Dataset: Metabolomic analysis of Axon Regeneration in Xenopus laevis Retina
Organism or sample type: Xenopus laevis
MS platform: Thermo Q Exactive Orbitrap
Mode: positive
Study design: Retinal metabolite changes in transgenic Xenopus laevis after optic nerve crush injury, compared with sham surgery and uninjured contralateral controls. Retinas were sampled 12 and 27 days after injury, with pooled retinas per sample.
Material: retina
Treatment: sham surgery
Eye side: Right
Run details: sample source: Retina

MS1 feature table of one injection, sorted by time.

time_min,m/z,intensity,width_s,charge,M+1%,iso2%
13.45,88.1124,5.7e5,3,1,6,-
13.45,102.1279,2.4e5,4,1,6,-
13.45,83.0608,1.7e5,4,-,-,-
13.52,104.1070,8.4e5,4,-,-,-
13.53,102.0915,1.0e6,4,-,-,-
13.53,105.0424,5.8e5,3,-,-,-
13.53,88.1124,5.7e5,4,-,-,-
13.59,102.0916,1.4e6,4,-,-,-
13.62,102.1280,1.9e6,4,1,7,-
13.62,282.3149,1.9e6,4,1,20,-
13.62,304.2991,1.8e6,4,1,23,2
13.62,352.1816,1.8e6,4,1,24,2
13.62,256.2992,1.7e6,4,1,15,-
13.62,279.0927,1.5e6,4,1,17,-
13.62,167.1540,1.4e6,4,-,-,-
13.62,273.1666,1.3e6,4,-,-,-
13.62,146.1173,1.2e6,4,-,-,-
13.62,300.3254,1.1e6,4,1,18,-
13.62,75.1003,1.0e6,4,-,-,-
13.62,83.0609,9.2e5,3,-,-,-
13.62,111.0918,8.5e5,4,-,-,-
13.62,324.1504,8.1e5,4,1,18,-
13.62,217.1042,7.3e5,4,1,8,-
13.62,263.0883,7.3e5,4,-,-,-
13.62,87.1002,7.2e5,4,-,-,-
13.62,353.1445,7.2e5,4,1,24,3
13.62,118.1227,7.2e5,4,1,7,-
13.62,144.9819,7.2e5,4,-,-,-
13.62,125.1073,6.9e5,4,1,6,-
13.62,132.1018,6.8e5,4,1,5,-
13.62,203.1751,6.2e5,4,1,9,-
13.62,360.3615,5.6e5,4,1,26,-
13.62,313.1977,5.5e5,4,1,14,-
13.62,296.2941,5.2e5,4,1,19,-
13.62,79.9902,5.0e5,4,-,-,-
13.62,215.1250,4.9e5,4,1,10,-
13.62,103.0950,4.8e5,4,-,-,-
13.62,100.1124,4.6e5,4,-,-,-
13.62,153.1384,4.0e5,4,-,-,-
13.62,196.2056,3.9e5,4,1,9,-
13.62,277.1135,3.8e5,4,1,19,-
13.62,139.1227,3.7e5,4,1,6,-
13.62,130.1589,3.7e5,4,1,6,-
13.62,255.1561,3.6e5,4,1,15,-
13.62,261.1303,3.6e5,4,-,-,-
13.62,95.0607,3.4e5,4,-,-,-
13.62,116.1071,3.4e5,4,-,-,-
13.62,97.0764,3.1e5,4,-,-,-
13.62,146.9800,3.1e5,4,-,-,-
13.62,155.1442,3.1e5,4,-,-,-
13.62,346.3096,3.0e5,4,1,21,-
13.62,305.1563,2.9e5,5,-,-,-
13.62,119.1179,2.9e5,4,-,-,-
13.62,81.0452,2.8e5,4,-,-,-
13.62,312.2889,2.7e5,4,1,21,-
13.62,270.2785,2.6e5,4,1,19,-
13.62,193.1332,2.5e5,4,1,11,-
13.62,74.0719,2.5e5,5,-,-,-
13.62,123.0791,2.5e5,4,-,-,-
13.62,331.2083,2.4e5,4,1,14,-
13.62,318.2784,2.3e5,4,1,21,-
13.62,182.1900,2.2e5,4,1,11,-
13.62,576.4092,2.1e5,4,1,32,-
13.62,597.3386,2.1e5,4,1,23,-
13.62,114.1278,2.1e5,4,-,-,-
13.62,349.1824,2.1e5,4,-,-,-
13.62,126.1277,2.1e5,4,-,-,-
13.62,280.2993,2.1e5,4,1,18,-
13.62,493.3125,2.1e5,4,1,28,-
13.62,141.1384,2.0e5,4,-,-,-
13.62,318.2915,2.0e5,4,1,24,56
13.62,226.9510,2.0e5,4,-,-,-
13.62,254.2836,1.9e5,5,-,-,-
13.62,302.2835,1.9e5,4,1,16,-
13.62,532.3831,1.9e5,4,1,31,-
13.62,240.1800,1.8e5,4,-,-,-
13.62,108.0810,1.8e5,4,-,-,-
13.62,330.3147,1.7e5,4,1,19,-
13.62,620.4355,1.7e5,4,-,-,-
13.62,553.3124,1.7e5,4,1,26,-
13.62,308.2424,1.7e5,4,1,15,-
13.62,228.2682,1.6e5,4,-,-,-
13.62,296.2425,1.6e5,4,1,18,-
13.71,173.0781,3.3e5,4,-,-,-
13.73,116.1070,1.9e6,3,-,-,-
13.73,261.1302,1.9e6,3,-,-,-
13.73,331.2082,1.9e6,3,-,-,-
13.73,119.1179,1.9e6,3,-,-,-
13.73,193.1332,1.9e6,3,-,-,-
13.73,620.4354,1.8e6,3,1,37,-
13.73,155.1442,1.8e6,3,-,-,-
13.73,532.3831,1.8e6,3,-,-,-
13.73,553.3123,1.7e6,3,-,-,-
13.73,182.1900,1.7e6,3,-,-,-
13.73,576.4092,1.7e6,3,-,-,-
13.73,255.1560,1.7e6,3,-,-,-
13.73,318.2783,1.7e6,4,-,-,-
13.73,240.1800,1.7e6,3,-,-,-
13.73,141.1383,1.6e6,3,-,-,-
13.73,114.1278,1.6e6,3,-,-,-
13.73,597.3384,1.6e6,3,-,-,-
13.73,126.1276,1.6e6,3,-,-,-
13.73,254.2836,1.5e6,3,-,-,-
13.73,318.2914,1.5e6,3,-,-,-
13.73,664.4612,1.5e6,3,-,-,-
13.73,296.2424,1.5e6,3,-,-,-
13.73,280.2992,1.4e6,3,-,-,-
13.73,314.3045,1.4e6,3,-,-,-
13.73,87.0921,1.3e6,3,-,-,-
13.73,641.3648,1.3e6,3,-,-,-
13.73,81.0452,1.3e6,3,-,-,-
13.73,226.9509,1.3e6,3,-,-,-
13.73,302.2834,1.3e6,3,-,-,-
13.73,371.0913,1.3e6,3,-,-,-
13.73,97.0763,1.3e6,3,-,-,-
13.73,114.1108,1.2e6,3,-,-,-
13.73,330.3146,1.2e6,3,-,-,-
13.73,308.2422,1.2e6,3,-,-,-
13.73,685.3907,1.2e6,3,-,-,-
13.73,537.3386,1.1e6,3,-,-,-
13.73,493.3123,1.1e6,3,-,-,-
13.73,127.1229,1.1e6,3,-,-,-
13.73,228.2681,1.1e6,3,-,-,-
13.73,160.1329,1.1e6,4,-,-,-
13.73,488.3569,1.0e6,4,-,-,-
13.73,349.1824,1.0e6,3,-,-,-
13.73,336.2735,1.0e6,5,-,-,-
13.73,123.0791,9.9e5,3,-,-,-
13.73,581.3644,9.8e5,3,-,-,-
13.73,116.1434,9.5e5,4,-,-,-
13.73,158.1536,9.5e5,5,-,-,-
13.73,250.2007,9.5e5,3,-,-,-
13.73,388.2531,9.5e5,5,-,-,-
13.73,348.3252,9.2e5,4,-,-,-
13.73,342.3357,9.2e5,3,-,-,-
13.73,222.1695,9.2e5,3,-,-,-
13.73,708.4876,9.0e5,3,-,-,-
13.73,105.1042,8.7e5,3,-,-,-
13.73,94.0655,8.6e5,3,-,-,-
13.73,205.1907,8.5e5,3,-,-,-
13.73,118.0863,8.2e5,3,-,-,-
13.73,365.1563,8.1e5,3,-,-,-
13.73,108.0809,8.0e5,3,-,-,-
13.73,106.0458,7.9e5,3,-,-,-
13.73,172.1692,7.8e5,3,-,-,-
13.73,509.2863,7.8e5,3,-,-,-
13.73,272.2940,7.5e5,5,-,-,-
13.73,150.1274,7.5e5,3,-,-,-
13.73,425.2862,7.4e5,5,-,-,-
13.73,270.3147,7.2e5,4,-,-,-
13.73,326.3772,7.2e5,3,-,-,-
13.73,122.0964,6.8e5,3,-,-,-
13.73,449.2861,6.8e5,4,-,-,-
13.73,81.9883,6.7e5,3,-,-,-
13.73,374.3406,6.6e5,5,-,-,-
13.73,212.1488,6.6e5,3,-,-,-
13.73,321.1303,6.4e5,4,-,-,-
13.73,200.2004,6.1e5,5,-,-,-
13.73,186.1849,6.0e5,3,-,-,-
13.73,233.0780,6.0e5,3,-,-,-
13.73,251.1847,5.8e5,3,-,-,-
13.73,405.0524,5.6e5,5,-,-,-
13.73,101.1076,5.6e5,5,-,-,-
13.73,121.0162,5.5e5,3,-,-,-
13.73,409.1824,5.5e5,5,-,-,-
13.73,310.2731,5.5e5,3,-,-,-
13.73,196.1440,5.4e5,4,-,-,-
13.73,444.3306,5.0e5,3,-,-,-
13.73,169.1331,4.9e5,5,-,-,-
13.73,115.1230,4.7e5,3,-,-,-
13.73,278.2320,4.6e5,5,-,-,-
13.73,120.0808,4.6e5,5,-,-,-
13.73,242.9249,4.5e5,3,-,-,-
13.73,479.0943,4.5e5,5,-,-,-
13.73,437.2348,4.5e5,4,-,-,-
13.73,174.1485,4.3e5,5,-,-,-
13.73,141.1020,4.3e5,5,-,-,-
13.73,169.1696,4.2e5,4,-,-,-
13.73,90.0917,4.1e5,3,-,-,-
13.73,130.1225,3.8e5,5,-,-,-
13.73,155.1539,3.8e5,3,-,-,-
13.73,128.1433,3.7e5,5,-,-,-
13.73,285.3273,3.5e5,3,-,-,-
13.73,195.1223,3.1e5,3,-,-,-
13.73,326.2527,2.7e5,3,-,-,-
13.73,114.0663,2.6e5,3,-,-,-
13.73,140.0679,2.0e5,3,-,-,-
13.73,106.0864,2.0e5,4,-,-,-
13.73,156.0417,1.8e5,4,-,-,-
13.73,87.7118,1.7e5,6,-,-,-
13.73,212.2368,1.6e5,6,-,-,-
13.88,104.1068,7.8e5,4,-,-,-
13.92,298.3096,1.9e6,4,1,22,2
13.92,113.1074,1.8e6,4,1,7,-
13.92,332.3302,1.7e6,4,1,19,3
13.92,79.9902,1.5e6,4,-,-,-
13.92,304.2990,1.3e6,4,1,24,-
13.92,282.3148,1.2e6,4,1,21,6
13.92,352.1815,1.2e6,4,1,23,-
13.92,256.2991,1.0e6,4,1,19,-
13.92,102.1280,1.0e6,4,1,6,-
13.92,273.1665,9.2e5,4,1,12,-
13.92,111.0918,8.3e5,4,1,6,-
13.92,167.1539,8.3e5,4,1,10,6
13.92,279.0926,7.7e5,4,1,19,-
13.92,75.1003,7.5e5,3,-,-,-
13.92,300.3253,7.4e5,4,1,19,-
13.92,146.1173,6.8e5,4,1,7,-
13.92,324.1503,5.5e5,4,1,20,-
13.92,263.0882,5.5e5,4,1,16,-
13.92,353.1444,5.4e5,4,1,25,-
13.92,217.1041,4.9e5,4,1,5,-
13.92,360.3614,4.1e5,4,1,24,-
13.92,95.0607,4.1e5,3,-,-,-
13.92,87.1002,4.0e5,4,-,-,-
13.92,118.1226,3.8e5,4,-,-,-
13.92,125.1072,3.7e5,4,1,13,-
13.92,87.0921,3.5e5,4,-,-,-
13.92,313.1976,3.5e5,4,1,20,-
13.92,296.2940,3.4e5,4,1,22,-
13.92,132.1017,3.2e5,4,1,8,8
13.92,203.1750,3.2e5,4,1,9,-
13.92,100.1123,2.5e5,4,-,-,-
13.92,130.1589,2.4e5,4,-,-,-
13.92,277.1133,2.4e5,4,1,27,-
13.92,121.0162,2.3e5,4,-,-,-
13.92,144.9818,2.3e5,4,-,-,-
13.92,81.0452,2.2e5,3,-,-,-
13.92,305.1562,2.2e5,4,-,-,-
13.92,97.0763,2.1e5,3,-,-,-
13.92,312.2888,2.1e5,4,1,14,-
13.92,553.3121,2.1e5,4,-,-,-
13.92,153.1383,2.1e5,4,-,-,-
13.92,493.3124,2.0e5,4,1,17,-
13.92,597.3385,2.0e5,4,1,27,-
13.92,139.1227,2.0e5,4,1,11,-
13.92,215.1249,2.0e5,4,-,-,-
13.92,532.3829,2.0e5,4,1,24,-
13.92,331.2081,1.9e5,4,1,17,-
13.92,337.1455,1.9e5,4,1,29,-
13.92,116.1070,1.9e5,4,-,-,-
13.92,155.1442,1.9e5,4,-,-,-
13.92,261.1302,1.9e5,4,-,-,-
13.92,255.1560,1.9e5,3,-,-,-
13.92,270.2784,1.8e5,4,1,13,-
13.92,318.2783,1.8e5,4,1,25,-
13.92,318.2913,1.8e5,4,-,-,-
13.92,620.4353,1.8e5,4,1,23,-
13.92,641.3645,1.8e5,4,1,40,-
13.92,576.4091,1.8e5,4,1,55,-
13.92,115.1230,1.8e5,4,-,-,-
13.92,346.3095,1.7e5,4,1,33,-
13.92,119.1179,1.7e5,4,-,-,-
13.92,196.2055,1.7e5,4,1,17,-
13.92,537.3382,1.6e5,4,1,29,-
13.92,123.0791,1.6e5,3,-,-,-
13.92,664.4615,1.6e5,4,1,37,-
14.08,74.0967,4.5e5,4,-,-,-
14.09,88.1124,1.9e6,4,-,-,-
14.11,83.0609,1.5e6,6,1,6,-
14.11,324.1503,1.2e6,7,1,20,-
14.11,118.1227,1.0e6,7,-,-,-
14.11,87.1002,8.7e5,3,-,-,-
14.11,79.9902,8.2e5,4,-,-,-
14.11,203.1750,7.7e5,6,-,-,-
14.11,215.1249,7.0e5,6,1,10,-
14.11,130.1589,6.9e5,6,-,-,-
14.11,100.1124,6.3e5,3,-,-,-
14.11,97.0763,6.0e5,3,-,-,-
14.11,196.2056,5.5e5,7,-,-,-
14.11,95.0607,5.1e5,3,-,-,-
14.11,116.1070,4.7e5,6,-,-,-
14.11,89.1158,4.3e5,5,-,-,-
14.11,114.1108,4.0e5,4,-,-,-
14.11,114.1278,3.1e5,6,-,-,-
14.11,620.4353,2.9e5,6,-,-,-
14.11,240.1799,2.9e5,6,-,-,-
14.11,94.0655,2.8e5,6,-,-,-
14.11,108.0809,2.7e5,6,-,-,-
14.11,123.0791,2.7e5,4,-,-,-
14.11,81.0452,2.6e5,6,-,-,-
14.11,101.1076,2.3e5,3,-,-,-
14.11,336.2735,1.9e5,6,-,-,-
14.11,361.3648,1.8e5,4,-,-,-
14.11,106.0865,1.8e5,5,-,-,-
14.11,389.1766,1.7e5,7,-,-,-
14.13,139.1227,6.9e5,6,-,-,-
14.13,119.1179,4.4e5,6,-,-,-
14.13,193.1332,3.9e5,5,-,-,-
14.13,126.1276,3.3e5,6,-,-,-
14.13,254.2836,3.0e5,6,-,-,-
14.13,158.1536,2.5e5,6,-,-,-
14.13,664.4615,2.5e5,6,1,37,-
14.13,250.2007,2.1e5,6,-,-,-
14.13,118.0863,2.0e5,5,-,-,-
14.13,173.0781,1.8e5,5,-,-,-
14.13,222.1695,1.8e5,5,-,-,-
14.13,425.2862,1.6e5,6,-,-,-
14.13,212.1487,1.5e5,7,-,-,-
14.16,300.3253,1.9e6,7,1,19,2
14.16,263.0882,1.6e6,4,1,16,-
14.16,217.1042,1.6e6,4,1,9,-
14.16,132.1017,1.4e6,7,-,-,-
14.16,125.1072,1.3e6,7,1,8,-
14.16,353.1443,1.3e6,4,1,33,-
14.16,313.1976,1.1e6,4,1,16,-
14.16,144.9818,9.9e5,6,-,-,-
14.16,360.3615,9.6e5,7,-,-,-
14.16,296.2940,9.4e5,7,1,17,-
14.16,277.1133,7.9e5,4,1,18,-
14.16,261.1302,7.6e5,4,-,-,-
14.16,153.1383,6.9e5,4,-,-,-
14.16,305.1562,6.8e5,4,1,16,-
14.16,255.1560,6.6e5,7,1,15,-
14.16,337.1455,6.3e5,7,1,24,-
14.16,155.1442,6.0e5,7,-,-,-
14.16,331.2081,6.0e5,4,1,18,-
14.16,312.2887,5.4e5,4,1,24,-
14.16,146.9800,5.0e5,6,1,3,-
14.16,346.3095,5.0e5,7,1,24,-
14.16,226.9509,4.9e5,5,-,-,-
14.16,597.3383,4.9e5,4,1,30,-
14.16,493.3122,4.5e5,4,1,34,-
14.16,270.2784,4.3e5,5,1,24,-
14.16,141.1383,4.2e5,5,-,-,-
14.16,182.1900,4.2e5,7,-,-,-
14.16,318.2783,4.2e5,7,1,27,19
14.16,641.3647,4.2e5,5,1,34,-
14.16,553.3124,4.1e5,5,1,29,-
14.16,537.3385,4.0e5,6,1,32,-
14.16,349.1823,3.9e5,4,1,14,-
14.16,576.4092,3.8e5,7,1,38,-
14.16,581.3646,3.6e5,6,1,34,-
14.16,371.0913,3.6e5,5,1,31,-
14.16,532.3830,3.4e5,7,1,37,-
14.16,318.2914,3.2e5,5,-,-,-
14.16,280.2992,3.1e5,7,-,-,-
14.16,127.1229,3.1e5,6,-,-,-
14.16,279.0833,3.1e5,5,1,19,-
14.16,302.2835,3.0e5,5,1,24,-
14.16,685.3908,2.8e5,6,1,47,-
14.16,330.3146,2.8e5,7,1,23,-
14.16,228.2681,2.8e5,5,-,-,-
14.16,393.2084,2.6e5,6,-,-,-
14.16,365.1563,2.5e5,6,1,16,-
14.16,509.2863,2.5e5,6,1,24,-
14.16,160.1329,2.5e5,5,-,-,-
14.16,314.3044,2.5e5,6,-,-,-
14.16,296.2424,2.5e5,5,-,-,-
14.16,449.2863,2.5e5,7,1,30,-
14.16,308.2423,2.4e5,7,-,-,-
14.16,344.2270,2.4e5,5,-,-,-
14.16,342.3358,2.4e5,5,1,24,-
14.16,233.2007,2.3e5,5,-,-,-
14.16,387.0861,2.3e5,9,-,-,-
14.16,625.3907,2.3e5,7,1,32,-
14.16,172.1692,2.3e5,5,-,-,-
14.16,729.4167,2.3e5,5,1,28,-
14.16,409.1823,2.3e5,5,-,-,-
14.16,116.1434,2.2e5,6,-,-,-
14.16,348.3252,2.1e5,6,-,-,-
14.16,488.3568,2.1e5,6,1,27,-
14.16,669.4167,2.0e5,8,1,29,-
14.16,122.0964,2.0e5,5,-,-,-
14.16,136.1119,2.0e5,9,-,-,-
14.16,144.1380,2.0e5,5,-,-,-
14.16,270.3148,1.9e5,5,-,-,-
14.16,242.9248,1.9e5,4,-,-,-
14.16,150.1275,1.9e5,5,-,-,-
14.16,708.4878,1.9e5,6,1,45,-
14.16,321.1302,1.9e5,8,-,-,-
14.16,326.3772,1.8e5,7,-,-,-
14.16,453.2085,1.8e5,5,-,-,-
14.16,169.1696,1.8e5,8,-,-,-
14.16,186.1849,1.7e5,6,-,-,-
14.16,388.2530,1.7e5,7,-,-,-
14.16,272.2940,1.6e5,5,-,-,-
14.16,368.4242,1.6e5,6,-,-,-
14.16,233.0780,1.6e5,5,-,-,-
14.16,479.0945,1.6e5,7,-,-,-
14.16,294.9382,1.6e5,4,-,-,-
14.16,437.2346,1.6e5,7,-,-,-
14.16,158.9638,1.5e5,5,-,-,-
14.16,405.0523,1.5e5,6,-,-,-
14.16,214.2161,1.5e5,5,-,-,-
14.25,113.1073,1.7e6,4,1,8,-
14.25,298.3095,8.3e5,4,1,22,-
14.25,352.1812,8.0e5,4,1,24,-
14.25,279.0924,6.6e5,4,1,20,-
14.25,332.3300,6.5e5,4,1,26,-
14.25,304.2988,5.4e5,4,1,21,-
14.25,282.3146,4.9e5,4,1,18,-
14.25,273.1663,4.7e5,4,1,12,-
14.25,111.0917,4.3e5,4,1,6,-
14.25,256.2990,4.2e5,4,1,20,-
14.25,146.1172,3.7e5,4,1,9,-
14.25,167.1538,3.6e5,4,1,11,-
14.25,300.3251,3.1e5,4,1,22,-
14.25,132.1017,2.8e5,4,-,-,-
14.25,324.1501,2.8e5,4,-,-,-
